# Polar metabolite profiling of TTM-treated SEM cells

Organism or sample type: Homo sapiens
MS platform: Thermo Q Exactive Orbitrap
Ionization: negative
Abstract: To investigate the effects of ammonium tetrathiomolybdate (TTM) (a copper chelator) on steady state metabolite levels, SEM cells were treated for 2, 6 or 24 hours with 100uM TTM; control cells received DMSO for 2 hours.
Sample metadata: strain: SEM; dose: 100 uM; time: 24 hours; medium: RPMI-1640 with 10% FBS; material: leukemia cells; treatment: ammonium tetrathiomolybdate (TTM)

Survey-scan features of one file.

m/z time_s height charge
221.030 898 3.3e5 -
396.970 898 2.9e5 -
187.024 899 8.2e5 -
182.045 900 6.5e5 -
335.025 906 1.3e6 1
237.124 906 7.6e5 -
165.019 908 7.3e5 1
198.954 908 4.9e5 -
127.999 908 4.2e5 -
256.009 908 3.9e5 -
241.994 908 3.2e5 -
275.004 915 1.1e6 1
106.041 918 4.4e5 -
312.036 922 2.6e5 -
214.985 922 2.5e5 -
210.972 923 1.4e6 -
255.014 923 6.1e5 -
217.035 923 5.0e5 -
209.976 923 3.9e5 -
351.036 923 3.4e5 -
396.970 923 3.1e5 -
270.938 923 3.0e5 -
155.000 923 2.5e5 -
213.981 925 3.4e6 -
258.920 925 4.5e5 -
215.977 925 1.9e5 -
106.041 931 4.7e5 -
288.949 935 2.5e6 -
210.972 935 1.7e6 -
287.953 935 6.1e5 -
270.938 935 4.4e5 -
209.975 935 4.2e5 -
217.035 935 4.2e5 -
171.030 935 3.6e5 -
366.926 935 3.6e5 -
256.993 935 2.3e5 -
141.001 935 2.1e5 -
287.004 936 1.6e6 1
444.947 936 4.6e5 -
243.014 936 2.4e5 -
215.019 940 3.4e5 -
210.988 943 2.3e5 -
88.988 944 3.4e6 -
288.949 944 2.4e6 -
210.972 944 1.6e6 -
287.953 944 6.1e5 -
209.976 944 5.1e5 -
217.035 944 4.6e5 -
270.938 944 4.4e5 -
366.927 944 3.3e5 -
383.949 944 1.9e5 -
313.019 947 1.0e6 1
242.978 947 9.5e5 1
336.898 947 3.0e5 -
357.010 955 2.3e5 -
214.983 959 2.4e6 1
287.953 959 7.6e5 -
366.927 959 5.5e5 -
106.041 959 3.0e5 -
191.019 960 3.0e6 1
288.949 960 2.9e6 -
364.990 960 2.5e6 1
210.972 960 2.4e6 -
249.042 960 1.8e6 -
233.010 960 1.3e6 -
278.056 960 1.3e6 -
309.063 960 1.2e6 -
202.941 960 1.1e6 -
217.035 960 9.9e5 -
116.983 960 9.6e5 -
257.981 960 7.1e5 -
221.030 960 7.1e5 -
209.975 960 6.6e5 -
389.036 960 6.4e5 1
270.938 960 5.5e5 -
219.014 960 5.0e5 -
239.003 960 4.4e5 -
293.051 960 3.8e5 -
316.981 960 3.4e5 -
307.030 960 3.3e5 -
289.948 960 3.3e5 -
152.988 960 3.2e5 -
249.025 960 3.2e5 -
262.953 960 3.1e5 -
175.024 960 2.9e5 -
337.041 960 2.9e5 -
201.004 960 2.9e5 -
353.052 960 2.8e5 -
105.936 960 2.7e5 -
171.910 960 2.5e5 -
275.040 960 2.5e5 -
205.035 960 2.4e5 -
247.045 960 2.4e5 -
244.993 960 2.4e5 -
74.025 960 2.4e5 -
334.991 960 2.2e5 -
143.915 960 2.2e5 -
319.030 960 2.2e5 -
273.025 960 2.1e5 -
303.035 960 2.1e5 -
